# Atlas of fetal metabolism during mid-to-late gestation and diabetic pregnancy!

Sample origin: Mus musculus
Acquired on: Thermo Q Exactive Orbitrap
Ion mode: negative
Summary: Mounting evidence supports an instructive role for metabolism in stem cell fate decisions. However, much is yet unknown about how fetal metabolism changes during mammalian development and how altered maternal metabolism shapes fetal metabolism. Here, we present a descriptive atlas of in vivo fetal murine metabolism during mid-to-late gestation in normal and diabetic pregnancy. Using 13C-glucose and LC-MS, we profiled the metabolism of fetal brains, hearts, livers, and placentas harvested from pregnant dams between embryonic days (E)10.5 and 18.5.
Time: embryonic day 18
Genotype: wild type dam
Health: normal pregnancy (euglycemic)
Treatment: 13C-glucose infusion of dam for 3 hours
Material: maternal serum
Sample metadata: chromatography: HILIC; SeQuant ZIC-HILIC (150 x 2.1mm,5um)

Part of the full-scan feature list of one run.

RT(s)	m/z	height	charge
363	226.1071	2.1e4	-
363	177.0327	2.0e4	-
363	258.0139	1.9e4	-
363	263.0987	1.9e4	-
363	227.0912	1.7e4	-
363	128.0085	1.6e4	-
363	276.0535	1.5e4	-
363	245.1020	1.3e4	-
366	132.0286	1.3e5	-
366	252.1077	1.1e5	-
366	966.7893	6.9e4	-
366	159.0759	6.7e4	-
366	180.0383	3.6e4	-
366	520.2638	3.6e4	-
366	180.1291	3.1e4	-
366	120.0650	2.9e4	-
366	217.0815	2.3e4	-
366	310.1284	2.2e4	-
366	141.0653	2.2e4	-
366	967.3461	2.1e4	-
366	209.0654	1.5e4	-
369	341.1702	1.8e5	1
369	229.0469	1.4e5	-
369	339.1908	1.2e5	1
369	966.3445	6.2e4	3
369	220.0813	5.7e4	-
369	363.1522	5.7e4	-
369	361.1730	4.4e4	-
369	94.9908	3.1e4	-
369	869.6086	3.0e4	2
369	869.7094	3.0e4	2
369	552.2570	2.1e4	-
369	137.9850	2.0e4	-
369	292.1503	1.8e4	-
369	138.9859	1.5e4	-
372	220.1177	2.7e5	1
372	158.1170	1.6e5	1
372	205.0703	9.8e4	-
372	346.1603	8.4e4	-
372	139.0416	7.5e4	-
372	138.0383	6.8e4	-
372	869.8088	4.3e4	-
372	327.1581	4.3e4	-
372	869.9094	3.1e4	-
372	102.0262	2.9e4	-
372	173.9561	2.8e4	-
372	182.9976	2.7e4	-
372	967.4585	2.5e4	-
372	83.0123	2.3e4	-
372	170.0999	2.2e4	-
372	244.1179	2.2e4	-
372	203.1025	2.1e4	-
372	132.0649	2.1e4	-
372	160.9477	1.7e4	-
372	309.0197	1.7e4	-
372	166.0329	1.7e4	-
372	233.0654	1.5e4	-
372	326.0611	1.4e4	-
372	328.9237	1.3e4	-
372	143.0109	1.3e4	-
376	164.0371	1.9e5	-
376	99.0436	1.3e5	-
376	141.0153	7.0e4	-
376	203.0912	6.5e4	-
376	966.2329	4.2e4	3
376	201.1232	4.0e4	-
376	304.1002	3.5e4	-
376	160.0962	2.9e4	-
376	224.9979	2.6e4	-
376	139.0361	2.4e4	-
376	967.6803	2.1e4	-
376	262.1286	2.1e4	-
376	342.1181	2.1e4	-
376	159.0394	1.9e4	-
376	88.0024	1.8e4	-
376	381.2221	1.8e4	-
376	275.9340	1.7e4	-
376	240.1423	1.5e4	-
376	162.0392	1.4e4	-
376	277.9302	1.3e4	-
376	290.0869	1.3e4	-
379	182.9560	1.1e5	-
379	245.1131	1.1e5	1
379	182.9548	9.5e4	-
379	185.0052	5.1e4	-
379	347.0568	4.7e4	-
379	870.0099	3.7e4	-
379	184.9514	3.2e4	-
379	175.0596	3.0e4	-
379	184.9528	3.0e4	-
379	309.0058	2.1e4	-
379	207.0647	2.1e4	-
379	164.9535	2.1e4	-
379	290.0668	2.0e4	-
379	86.0232	1.4e4	-
379	161.0376	1.4e4	-
379	420.0247	1.3e4	-
382	100.9840	2.9e5	-
382	172.9564	2.5e5	-
382	182.9341	1.2e5	-
382	287.0510	1.0e5	1
382	966.4553	9.9e4	-
382	103.0021	9.3e4	-
382	195.0735	5.6e4	-
382	298.9123	3.8e4	-
382	188.9379	3.1e4	-
382	140.9765	2.6e4	-
382	166.9558	2.5e4	-
382	194.9387	2.3e4	-
382	359.0968	2.2e4	-
382	138.9399	1.6e4	-
382	142.0857	1.5e4	-
382	177.0753	1.3e4	-
385	189.0014	8.3e4	-
385	122.9659	7.2e4	-
385	184.9665	5.3e4	-
385	173.0805	4.7e4	-
385	334.9901	3.8e4	-
385	308.9941	3.2e4	-
385	192.0866	1.6e4	-
388	78.9173	3.6e5	-
388	102.0544	2.0e5	-
388	303.0570	1.4e5	-
388	197.0207	1.4e5	-
388	183.0270	1.1e5	-
388	182.9713	8.3e4	-
388	359.0465	6.8e4	-
388	333.0673	5.8e4	-
388	331.0518	5.6e4	-
388	378.1073	3.8e4	-
388	210.9999	2.7e4	-
392	140.9176	3.6e5	-
392	182.9742	3.1e4	-
395	142.9156	3.4e5	-
395	257.0768	2.2e5	1
395	125.0340	9.3e4	-
395	214.9546	8.8e4	-
395	166.9611	7.9e4	-
395	332.8578	7.2e4	-
395	216.9526	7.2e4	-
395	330.8599	7.0e4	-
395	255.8803	6.7e4	-
395	279.0029	4.4e4	-
395	256.8777	4.3e4	-
395	316.0024	4.2e4	-
395	318.0001	3.5e4	-
395	191.0548	3.2e4	-
395	228.0862	3.1e4	-
395	94.9914	3.0e4	-
398	262.9945	1.9e5	-
398	182.8235	1.9e5	-
398	260.9967	1.7e5	-
398	166.9960	1.2e5	-
398	184.8215	1.0e5	-
398	167.0452	1.0e5	-
398	376.8644	1.0e5	-
398	180.8255	9.7e4	-
398	341.0070	9.4e4	-
398	166.9636	9.0e4	-
398	205.0362	8.8e4	-
398	305.0437	8.8e4	-
398	374.8667	8.4e4	-
398	224.0010	8.2e4	-
398	253.0182	7.8e4	-
398	272.0533	7.5e4	-
398	253.8826	6.4e4	-
398	132.9527	6.0e4	-
398	187.0365	5.1e4	-
398	358.8541	4.2e4	-
398	240.0228	3.6e4	-
401	96.9772	2.4e5	-
401	96.9574	2.2e5	-
401	196.0730	2.2e5	-
401	202.9962	1.9e5	-
401	239.1137	1.9e5	-
401	239.0024	1.7e5	-
401	292.0035	1.6e5	-
401	290.0055	1.6e5	-
401	140.8708	1.6e5	-
401	168.0168	1.6e5	-
401	411.0808	1.5e5	-
401	110.9741	1.4e5	-
401	267.9911	1.3e5	-
401	130.9556	1.3e5	-
401	146.0806	1.1e5	-
401	269.0130	9.5e4	-
401	282.1181	8.9e4	-
401	296.0632	7.7e4	-
401	198.0699	7.6e4	-
401	204.9935	6.0e4	-
401	349.9615	5.8e4	-
401	297.0572	5.7e4	-
401	417.1776	4.8e4	-
401	96.9600	4.5e4	-
401	238.0060	4.0e4	-
401	160.0235	3.7e4	-
401	135.0702	3.7e4	-
401	216.0862	3.3e4	-
404	209.9327	3.4e5	-
404	247.0924	3.1e5	-
